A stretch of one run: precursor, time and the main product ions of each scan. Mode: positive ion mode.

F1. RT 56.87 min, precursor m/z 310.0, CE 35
strong (>30%): 246.1 267.9 282.0
medium (5-30%): 177.1 202.1 204.0 209.1 244.1 245.2 247.2
weak (<5%): 180.1 208.1 240.0

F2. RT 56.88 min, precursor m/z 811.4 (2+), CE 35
strong (>30%): 680.3 736.7 737.5
medium (5-30%): 666.2 681.0 722.9 728.1 788.5 793.6 995.6 1066.6 1164.5 1165.4 1166.4 1222.6
weak (<5%): 724.0 794.5 1065.4 1221.8

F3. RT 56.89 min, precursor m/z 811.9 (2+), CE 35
strong (>30%): 680.9 736.8 737.5
medium (5-30%): 666.3 667.0 680.2 723.2 728.5 789.0 794.0 1066.5 1067.4 1165.5 1166.5 1222.7 1223.5
weak (<5%): 672.4 724.0 794.8 1164.5

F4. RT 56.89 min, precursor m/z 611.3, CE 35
strong (>30%): 397.2 398.2 399.2 449.2 450.2 579.3
medium (5-30%): 195.1 196.2 237.3 366.2 367.2 369.2 370.3 436.2 437.2 438.2 448.2 578.6 593.3
weak (<5%): 197.2 236.2 365.3 368.1 557.4 566.0 594.3

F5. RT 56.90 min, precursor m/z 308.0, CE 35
strong (>30%): 244.1 265.9 280.0
medium (5-30%): 175.0 202.0 208.1 209.2 245.1

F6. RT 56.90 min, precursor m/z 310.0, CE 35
strong (>30%): 246.1 268.0 282.0
medium (5-30%): 202.1 204.2 209.1 244.1 245.2 247.1
weak (<5%): 175.0 177.1 208.0 211.1 240.0

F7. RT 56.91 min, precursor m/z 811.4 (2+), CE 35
strong (>30%): 680.2 736.9
medium (5-30%): 666.5 681.0 722.8 788.3 793.6 1066.4 1164.5 1165.5 1222.5
weak (<5%): 723.5 728.0 788.9 802.2 1065.5 1166.5

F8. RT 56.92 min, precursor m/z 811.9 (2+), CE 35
strong (>30%): 681.0 737.5
medium (5-30%): 666.5 680.1 723.6 736.7 788.9 794.1 1066.5 1165.5 1166.5 1223.5
weak (<5%): 722.8 728.2 738.5 995.5 996.5 1067.4 1164.6

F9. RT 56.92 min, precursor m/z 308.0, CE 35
strong (>30%): 244.1 265.9 280.0
medium (5-30%): 175.0 202.1 208.2 209.2 245.1
weak (<5%): 238.0

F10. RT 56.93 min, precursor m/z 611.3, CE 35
strong (>30%): 397.2 398.2 399.2 449.2 450.2 579.3
medium (5-30%): 195.1 196.1 365.2 366.2 367.2 369.3 370.3 437.1 438.2 448.2 578.5 593.3
weak (<5%): 197.3 237.3 368.2 436.1 566.3

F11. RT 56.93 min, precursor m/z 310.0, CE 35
strong (>30%): 246.1 268.0 281.9
medium (5-30%): 202.1 204.0 208.2 209.2 244.1 247.2
weak (<5%): 177.1 210.2 245.1

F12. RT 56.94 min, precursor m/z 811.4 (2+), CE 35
strong (>30%): 680.2 736.9
medium (5-30%): 666.4 680.9 723.0 728.1 788.4 793.6 1066.4 1164.5 1165.5 1166.5
weak (<5%): 308.2 737.9 802.0 995.5 1065.5 1221.6 1222.5

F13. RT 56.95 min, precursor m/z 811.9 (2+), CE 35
strong (>30%): 680.3 681.0 736.7 737.4
medium (5-30%): 666.2 667.0 722.9 723.5 728.3 789.0 793.7 794.4 1066.4 1067.4 1165.5 1166.5 1223.5
weak (<5%): 802.5 1065.5 1164.5 1222.6

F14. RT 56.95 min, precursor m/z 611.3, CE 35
strong (>30%): 397.2 398.2 399.2 448.3 449.2 450.3 579.3
medium (5-30%): 195.1 196.2 237.2 365.3 366.2 367.3 369.3 370.3 436.1 437.1 438.2 593.1
weak (<5%): 174.3 197.3 236.2 338.3 435.0 566.1 594.2

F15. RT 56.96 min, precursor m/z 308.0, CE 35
strong (>30%): 244.0 265.9 280.1
medium (5-30%): 175.1 202.1 208.2 209.2 245.1
weak (<5%): 223.1 238.1

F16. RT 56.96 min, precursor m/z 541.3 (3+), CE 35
strong (>30%): 736.5
medium (5-30%): 491.4 497.9 509.7 525.5
weak (<5%): 679.8 737.4

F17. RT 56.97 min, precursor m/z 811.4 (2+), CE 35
strong (>30%): 680.2 737.0
medium (5-30%): 666.5 680.9 722.7 736.4 788.5 793.6 1065.5 1066.4 1164.4 1165.4 1166.5 1222.5
weak (<5%): 665.7 723.4 728.5 794.4 1223.5

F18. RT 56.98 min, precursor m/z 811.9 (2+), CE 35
strong (>30%): 680.7 736.8 737.5 789.1
medium (5-30%): 666.1 666.9 679.9 681.4 723.5 728.7 788.5 794.0 995.5 1066.5 1067.4 1164.6 1165.6 1166.5 1222.5 1223.5
weak (<5%): 308.2 722.7 728.0 738.5 794.9 802.4 1167.5 1221.4

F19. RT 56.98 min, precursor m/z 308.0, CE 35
strong (>30%): 244.1 265.9 280.0
medium (5-30%): 175.1 202.0 208.1 209.2 245.0
weak (<5%): 180.1

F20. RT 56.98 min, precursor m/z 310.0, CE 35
strong (>30%): 246.1 268.0 282.0
medium (5-30%): 202.1 204.0 208.1 209.2 244.2 245.3 247.2
weak (<5%): 177.2

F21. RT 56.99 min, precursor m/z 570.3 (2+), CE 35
strong (>30%): 541.5
medium (5-30%): 483.0 492.0 561.3 561.9
weak (<5%): 505.8 539.3 540.0

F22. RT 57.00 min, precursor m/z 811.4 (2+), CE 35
strong (>30%): 680.2 736.9
medium (5-30%): 666.3 666.9 681.0 722.8 788.3 788.9 793.4 1066.5 1164.5 1165.5 1222.6
weak (<5%): 723.5 727.9 738.0 794.3 801.8 995.5 1065.6 1166.6 1223.6

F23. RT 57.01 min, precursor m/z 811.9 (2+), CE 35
strong (>30%): 680.3 681.0 736.7 737.4
medium (5-30%): 666.2 667.0 722.6 723.5 788.9 793.7 794.5 1066.5 1165.4 1166.4 1222.6 1223.6
weak (<5%): 681.9 728.8 802.4 995.4 1067.6 1164.4 1167.5

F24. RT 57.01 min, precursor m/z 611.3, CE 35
strong (>30%): 397.2 398.2 399.2 449.3 450.3 579.3
medium (5-30%): 195.1 196.2 197.1 236.1 237.2 366.2 367.3 368.3 369.2 370.2 436.2 437.2 438.1 448.2 566.3 578.4
weak (<5%): 175.3 365.3 538.3 562.0 593.3 594.1

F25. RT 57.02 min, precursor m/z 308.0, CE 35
strong (>30%): 244.0 266.0 280.0
medium (5-30%): 175.0 202.1 208.1 209.1 245.1
weak (<5%): 180.1 238.0

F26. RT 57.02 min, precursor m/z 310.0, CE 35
strong (>30%): 246.0 267.9 282.0
medium (5-30%): 202.0 204.1 208.1 209.1 244.1 247.2
weak (<5%): 177.2 210.1 211.2

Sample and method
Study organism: Spinacia oleracea
MS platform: LTQ-FT (Thermo Fisher Scientific)
Sample: cultivar: Wasesaradaakari; tissue: leaf; organism: Spinacia oleracea
Dataset: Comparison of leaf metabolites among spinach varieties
